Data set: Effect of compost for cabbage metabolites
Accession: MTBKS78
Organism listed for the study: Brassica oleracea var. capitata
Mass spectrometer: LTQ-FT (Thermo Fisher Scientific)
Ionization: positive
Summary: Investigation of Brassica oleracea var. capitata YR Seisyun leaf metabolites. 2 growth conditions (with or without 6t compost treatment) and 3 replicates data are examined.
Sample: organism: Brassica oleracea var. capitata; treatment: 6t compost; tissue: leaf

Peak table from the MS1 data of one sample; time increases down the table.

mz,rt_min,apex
758.570,50.41,2.3e4
468.389,50.41,1.6e4
377.046,50.41,1.5e4
1369.386,50.41,1.2e4
925.273,50.41,9.7e3
1104.703,50.41,8.0e3
382.029,50.44,3.4e4
733.596,50.44,1.5e4
1124.539,50.44,9.5e3
1060.682,50.44,8.1e3
1340.836,50.47,2.5e4
1176.696,50.47,2.1e4
366.276,50.47,1.8e4
1118.651,50.47,1.7e4
117.589,50.47,1.4e4
1140.699,50.47,1.3e4
780.515,50.50,4.1e4
304.636,50.50,1.2e4
628.171,50.50,8.3e3
309.997,50.53,2.6e4
629.193,50.53,2.4e4
759.573,50.53,1.3e4
1123.506,50.53,8.9e3
1368.381,50.53,7.6e3
495.114,50.56,4.1e4
308.000,50.56,3.5e4
732.593,50.56,3.3e4
366.282,50.56,2.7e4
1464.121,50.56,2.5e4
1101.633,50.56,1.3e4
363.181,50.56,1.3e4
366.290,50.56,1.0e4
223.534,50.56,9.6e3
640.287,50.56,8.2e3
1083.688,50.59,4.6e4
188.019,50.59,2.9e4
1176.195,50.59,2.1e4
366.773,50.59,1.2e4
1118.764,50.59,8.3e3
732.488,50.59,8.0e3
1218.776,50.62,2.8e4
366.272,50.62,2.8e4
754.545,50.62,2.0e4
699.460,50.62,9.8e3
537.149,50.65,1.0e4
390.267,50.65,9.7e3
611.168,50.65,8.3e3
308.001,50.68,3.3e4
497.111,50.68,1.5e4
1104.705,50.68,8.9e3
780.538,50.71,3.0e4
781.578,50.71,1.2e4
309.997,50.75,2.9e4
117.589,50.77,1.6e4
381.035,50.80,4.6e4
308.000,50.80,3.7e4
223.536,50.80,1.3e4
777.232,50.80,1.1e4
470.357,50.83,1.4e4
810.939,50.83,1.2e4
726.479,50.86,3.0e4
1139.573,50.86,2.0e4
851.253,50.86,1.3e4
818.914,50.86,1.2e4
610.296,50.86,1.0e4
309.997,50.89,3.6e4
379.045,50.89,1.4e4
1253.529,50.89,1.1e4
189.020,50.89,7.5e3
188.019,50.92,3.4e4
376.022,50.92,2.7e4
378.018,50.92,2.2e4
308.000,50.95,4.0e4
721.453,50.95,2.5e4
794.505,50.95,2.5e4
189.018,50.95,1.8e4
743.435,50.95,1.4e4
125.345,50.95,7.6e3
738.479,50.98,4.3e4
1084.691,50.98,3.3e4
539.627,50.98,2.3e4
1125.611,50.98,2.1e4
562.320,50.98,1.7e4
1316.744,50.98,1.6e4
1100.714,51.01,4.5e4
309.997,51.01,3.7e4
382.029,51.01,3.4e4
1495.770,51.01,1.8e4
1037.779,51.01,1.4e4
269.811,51.01,1.3e4
562.846,51.01,7.7e3
280.263,51.04,2.3e4
1359.810,51.04,1.3e4
1124.800,51.04,1.0e4
1092.840,51.06,1.9e4
1125.724,51.06,1.7e4
1020.754,51.06,1.4e4
589.483,51.09,2.8e4
818.414,51.09,1.4e4
773.518,51.12,2.2e4
